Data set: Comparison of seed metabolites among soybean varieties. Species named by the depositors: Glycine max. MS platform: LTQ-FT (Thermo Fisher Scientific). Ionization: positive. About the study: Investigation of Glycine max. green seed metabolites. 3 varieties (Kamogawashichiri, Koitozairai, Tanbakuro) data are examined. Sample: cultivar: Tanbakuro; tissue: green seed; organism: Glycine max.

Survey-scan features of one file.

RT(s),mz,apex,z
2347,378.016,2.3e3,-
2347,1118.857,1.7e3,-
2347,781.534,1.4e3,-
2347,810.828,1.3e3,-
2347,810.350,1.0e3,2
2349,782.560,3.2e3,-
2349,378.029,2.6e3,-
2349,796.549,2.0e3,-
2349,266.232,1.6e3,-
2349,304.634,1.5e3,-
2349,369.265,1.5e3,-
2349,380.038,1.4e3,-
2351,551.854,1.8e3,-
2351,1476.012,1.7e3,1
2351,687.496,1.5e3,-
2351,709.500,1.2e3,-
2351,686.451,1.1e3,-
2353,756.555,1.6e3,-
2353,780.625,1.3e3,-
2355,433.235,2.6e3,-
2355,782.573,2.2e3,-
2355,369.747,2.2e3,-
2355,728.523,2.0e3,-
2355,369.276,9.5e2,-
2355,236.178,7.3e2,-
2357,859.534,4.3e3,-
2357,378.016,2.4e3,-
2357,376.019,2.1e3,-
2357,786.601,1.6e3,-
2357,521.343,1.6e3,-
2357,1140.705,1.5e3,-
2357,781.596,1.3e3,-
2357,1102.539,1.3e3,-
2357,1119.631,1.2e3,-
2357,380.027,1.0e3,-
2357,1124.559,9.6e2,-
2359,369.255,2.2e3,-
2359,369.230,1.4e3,-
2359,740.460,1.3e3,-
2359,559.342,1.1e3,-
2361,249.206,1.9e3,-
2361,369.227,1.2e3,-
2361,304.638,1.1e3,-
2363,703.510,3.5e3,-
2363,1121.733,1.8e3,-
2363,609.265,1.7e3,-
2363,1102.618,1.5e3,-
2363,609.230,1.3e3,-
2363,304.641,1.3e3,-
2363,810.895,1.3e3,-
2363,1102.581,1.2e3,-
2363,1124.509,1.1e3,-
2365,739.457,3.8e3,-
2365,780.494,3.2e3,-
2365,378.039,2.8e3,-
2365,780.528,2.6e3,-
2365,1139.700,2.3e3,-
2365,1132.791,1.4e3,-
2365,780.642,1.3e3,-
2365,738.336,1.0e3,-
2365,714.457,9.4e2,-
2365,1141.622,8.9e2,-
2365,782.586,8.0e2,-
2367,609.255,3.3e3,-
2367,1118.775,3.3e3,-
2367,1123.710,2.0e3,-
2367,712.500,1.7e3,-
2367,740.554,1.5e3,-
2367,369.756,1.1e3,-
2370,540.947,3.6e3,-
2370,1118.629,2.2e3,-
2370,1104.708,1.7e3,-
2372,1494.522,2.0e3,-
2372,810.874,1.8e3,2
2372,1139.741,1.7e3,-
2372,625.291,1.0e3,-
2374,855.503,4.0e3,-
2374,551.352,2.3e3,-
2374,378.016,2.2e3,-
2374,685.498,1.8e3,-
2374,685.449,1.6e3,-
2374,1102.643,1.4e3,-
2374,369.232,1.3e3,-
2374,780.431,8.1e2,-
2376,381.036,2.3e3,-
2376,376.048,1.6e3,-
2376,117.589,1.1e3,-
2378,781.571,3.6e3,-
2378,1119.643,1.5e3,-
2378,1140.744,1.4e3,-
2378,709.516,1.3e3,-
2378,1124.549,1.2e3,-
2378,609.243,9.4e2,-
2380,551.854,1.9e3,-
2380,188.017,1.3e3,-
2380,740.439,1.1e3,-
2380,710.448,8.6e2,-
2382,378.030,2.5e3,-
2382,739.569,2.2e3,-
2382,1123.758,1.7e3,-
2382,1120.690,1.4e3,-
2384,860.537,2.8e3,-
2384,235.174,1.9e3,-
2384,810.440,1.9e3,-
2384,625.251,1.1e3,-
2384,369.767,9.7e2,-
2384,1119.866,9.3e2,-
2386,380.038,1.6e3,-
2388,872.529,2.9e3,-
2388,1422.983,1.8e3,1
2388,1124.512,9.2e2,-
2390,378.016,2.4e3,-
2390,382.030,1.1e3,-
2390,540.592,8.1e2,-
2392,711.460,1.7e3,-
2392,380.027,1.3e3,-
2392,781.606,1.0e3,-
2394,781.518,2.5e3,1
2394,781.476,2.0e3,-
2394,742.538,1.7e3,-
2394,739.402,7.7e2,-
2396,540.612,3.6e3,-
2396,873.533,1.6e3,-
2396,1477.012,1.3e3,-
2396,740.439,8.6e2,-
2398,683.464,3.1e3,-
2398,856.507,2.2e3,-
2398,700.491,1.9e3,-
2398,756.553,1.7e3,-
2398,369.266,1.0e3,-
2398,1103.641,9.8e2,-
2398,739.604,9.6e2,-
2398,810.892,8.1e2,-
2398,781.623,7.7e2,-
2398,738.350,7.7e2,-
2400,559.353,1.8e3,-
2400,712.500,1.7e3,-
2400,1104.705,1.6e3,-
2400,1123.508,1.3e3,-
2400,1139.570,1.3e3,-
2400,1119.600,1.0e3,-
2402,380.023,1.3e3,-
2402,1123.553,1.0e3,-
2402,855.479,8.0e2,-
2405,1118.776,3.2e3,-
2405,780.586,2.8e3,-
2405,378.016,2.6e3,-
2405,1102.592,1.1e3,-
2407,376.019,2.3e3,-
2407,369.255,2.2e3,-
2407,1101.641,1.7e3,-
2407,188.017,1.0e3,-
2409,609.268,2.4e3,-
2409,996.487,2.2e3,-
2409,684.468,1.6e3,-
2409,266.232,1.4e3,-
2411,509.287,4.6e3,-
2411,780.514,4.5e3,-
2411,1118.640,2.5e3,-
2411,1124.713,1.4e3,-
2411,378.051,1.0e3,-
2411,738.366,8.4e2,-
2413,782.586,1.6e3,-
2413,741.483,1.2e3,-
2413,739.422,1.1e3,-
2415,811.919,3.1e3,-
2415,781.533,1.9e3,-
2415,786.601,1.6e3,-
2415,610.260,1.3e3,-
2415,1123.598,1.0e3,-
2415,810.327,9.5e2,-
2417,781.497,1.9e3,-
2417,810.394,1.6e3,-
2417,810.961,1.6e3,-
2417,1119.628,1.4e3,-
2417,1147.761,1.2e3,-
2417,780.436,1.0e3,-
2417,625.260,1.0e3,-
2417,1119.558,1.0e3,-
2417,1118.577,9.1e2,-
2420,782.497,1.6e3,-
2420,709.464,1.3e3,-
2420,1132.791,1.1e3,-
2420,714.472,8.6e2,-
2420,782.477,7.3e2,-
2422,1132.663,1.0e3,-
2424,1133.711,1.6e3,-
2424,782.518,8.3e2,-
2426,710.484,5.4e3,-
2426,540.617,1.9e3,3
2426,740.461,1.2e3,-
2426,1120.821,1.0e3,-
2426,1118.900,1.0e3,-
2429,236.184,2.9e3,-
2429,849.513,1.8e3,-
2429,1123.735,1.5e3,-
2431,726.508,4.5e3,-
2431,551.352,1.9e3,-
2431,599.410,1.5e3,-
2431,1142.662,1.4e3,-
2431,1102.581,1.3e3,-
2431,1123.597,1.2e3,-
2431,378.007,1.0e3,-
2431,855.475,1.0e3,-
2431,117.589,7.2e2,-
2433,709.500,1.6e3,-
2433,709.515,1.3e3,-
2436,390.267,1.4e3,-
2436,711.478,1.2e3,-
2436,811.374,1.0e3,-
2436,1124.514,7.2e2,-
2438,780.473,3.3e3,-
2438,1133.793,1.2e3,-
2438,756.569,1.2e3,-
2438,1124.594,1.1e3,-
2440,376.019,2.1e3,-
2440,1119.642,1.3e3,-
2440,376.053,1.2e3,-
2440,1118.552,1.2e3,-
2440,609.242,1.1e3,-
2440,1133.832,1.1e3,-
2444,780.622,1.6e3,-
2444,740.477,1.4e3,-
2444,738.602,1.1e3,-
2446,935.650,1.8e3,-
2446,693.417,1.2e3,-
2448,520.368,4.6e3,-
2448,650.439,2.3e3,-
2448,1101.785,2.0e3,-
2448,376.048,1.9e3,-
2448,810.392,1.1e3,-
2450,304.641,1.8e3,-
2452,1229.818,2.7e3,-
2452,173.443,1.7e3,-
2452,1204.851,1.1e3,-
2452,810.351,8.0e2,-
2454,521.371,5.4e3,-
2454,520.379,3.5e3,1
2454,520.287,3.4e3,1
2454,1258.786,1.4e3,-
2454,380.022,1.4e3,-
2456,1257.840,4.6e3,1
2456,1204.813,3.8e3,-
2456,260.159,3.5e3,-
2456,260.175,3.3e3,2
2456,260.667,3.2e3,-
2456,521.305,3.1e3,-
2456,260.157,3.1e3,-
2456,260.174,3.0e3,2
2456,739.489,2.3e3,-
2456,173.445,2.1e3,-
2456,1128.616,2.0e3,-
2456,454.280,2.0e3,-
2456,173.444,1.8e3,-
2456,756.554,1.6e3,-
2456,260.155,1.6e3,-
2456,1104.704,1.6e3,-
2456,559.343,1.3e3,-
2458,1228.814,3.7e3,-
2458,520.283,2.9e3,-
2458,520.386,2.8e3,-
2458,260.161,2.5e3,-
2458,1139.698,2.2e3,-
2458,1039.602,1.5e3,-
2458,810.892,1.3e3,-
2458,173.449,1.1e3,-
2460,1299.889,2.9e3,-
2460,377.041,2.5e3,-
2460,832.624,2.5e3,-
2460,520.272,2.2e3,-
2460,520.413,1.9e3,-
2460,611.287,1.6e3,-
2460,520.404,1.1e3,-
2460,1132.639,1.1e3,-
2460,780.643,9.8e2,-
2462,260.177,2.1e3,-
2462,1132.706,1.4e3,-
2464,540.947,3.8e3,3
2464,266.233,2.4e3,-
2464,551.854,2.1e3,-
2464,376.019,2.0e3,-
2466,780.456,1.1e3,-
2466,236.178,8.9e2,-
2466,379.030,8.1e2,-
2468,236.184,3.2e3,-
2468,380.038,2.3e3,-
2468,1118.651,1.7e3,-
2468,249.206,1.4e3,-
2468,1133.798,1.1e3,-
2468,376.054,8.0e2,-
2470,378.016,3.1e3,-
2470,756.481,1.4e3,-
2470,376.006,7.6e2,-
2472,626.279,1.7e3,-
2472,683.432,1.2e3,-
2474,480.308,3.4e3,-
2474,1119.692,3.3e3,-
2474,391.284,2.4e3,-
2474,728.523,2.3e3,-
2474,1119.827,1.4e3,-
2474,188.017,9.2e2,-
2474,188.017,7.9e2,-
2477,686.484,5.3e3,1
2477,810.874,1.4e3,-
2477,778.538,1.4e3,-
2477,1123.759,1.4e3,1
2477,786.601,1.3e3,-
2477,1102.642,1.3e3,-
2477,685.450,1.2e3,-
2479,304.641,1.5e3,-
2482,376.019,2.3e3,-
2484,810.942,1.5e3,-
2484,810.963,1.2e3,-
2487,780.591,2.1e3,-
2487,709.445,1.9e3,1
2487,810.394,1.3e3,-
2487,1118.901,1.0e3,-
2487,1118.868,8.1e2,-
2489,707.465,1.7e3,-
2489,781.476,1.7e3,-
2489,687.495,1.5e3,-
2489,1102.615,1.4e3,-
2489,1139.567,1.4e3,-
2489,610.260,1.2e3,-
2489,709.463,1.0e3,-
2489,1120.788,8.1e2,-
2492,711.496,3.7e3,-
2492,935.650,2.2e3,-
2492,1139.700,2.1e3,-
2492,695.456,1.3e3,-
2495,756.554,1.7e3,-
2495,1121.732,1.3e3,-
2495,684.468,1.3e3,-
2495,1132.704,1.2e3,-
2497,756.571,2.1e3,-
2497,449.266,1.2e3,-
2497,709.463,9.1e2,-
2497,740.460,7.9e2,-
2500,1123.589,1.3e3,-
2502,609.294,3.4e3,-
2502,609.268,1.6e3,-
2502,810.328,1.1e3,-
2502,309.998,9.9e2,-
2502,378.052,8.2e2,-
2505,712.500,1.5e3,-
2505,609.230,1.4e3,-
2505,740.525,1.1e3,-
2505,1120.605,1.1e3,-
2505,379.031,1.1e3,-
2505,380.027,1.0e3,-
2507,1118.775,3.2e3,-
2507,249.206,1.5e3,-
2507,573.488,1.3e3,-
2507,745.502,1.2e3,-
2507,1118.552,1.1e3,-
2507,693.484,9.3e2,-
2507,1133.655,9.1e2,-
2510,376.019,2.4e3,-
2510,1465.031,1.1e3,-
2510,1141.622,1.1e3,-
2510,693.402,1.0e3,-
2510,685.418,9.8e2,-
2512,1101.793,1.3e3,-
2512,1133.793,1.2e3,-
2515,694.453,5.5e3,-
2515,1118.642,2.2e3,1
2515,781.586,1.6e3,-
2515,711.479,1.6e3,-
2515,781.533,1.1e3,-
2518,593.514,2.1e3,-
2518,1124.710,1.8e3,-
2518,687.488,1.4e3,-
2518,235.169,7.8e2,-
2520,1118.690,5.4e3,-
2520,1120.694,1.1e3,-
2523,609.267,1.7e3,-
2525,934.646,4.1e3,-
2525,686.519,2.2e3,-
2525,1119.658,1.5e3,-
2525,1124.513,1.1e3,-
2525,1124.557,1.0e3,-
2525,702.525,9.3e2,-
2528,520.378,1.1e3,-
2528,376.054,1.0e3,-
2530,755.567,5.1e3,-
2530,917.621,1.6e3,-
2530,848.565,1.5e3,-
2530,714.507,1.3e3,-
2530,378.045,1.2e3,-
2530,709.465,9.6e2,-
2530,702.472,9.1e2,-
2532,260.168,2.0e3,-
2532,1228.814,1.6e3,-
2532,607.264,1.1e3,-
2535,521.363,3.3e3,-
2535,260.166,2.7e3,-
2535,1140.616,1.9e3,-
2535,573.488,1.3e3,-
2535,260.160,1.1e3,-
2537,309.998,1.4e3,-
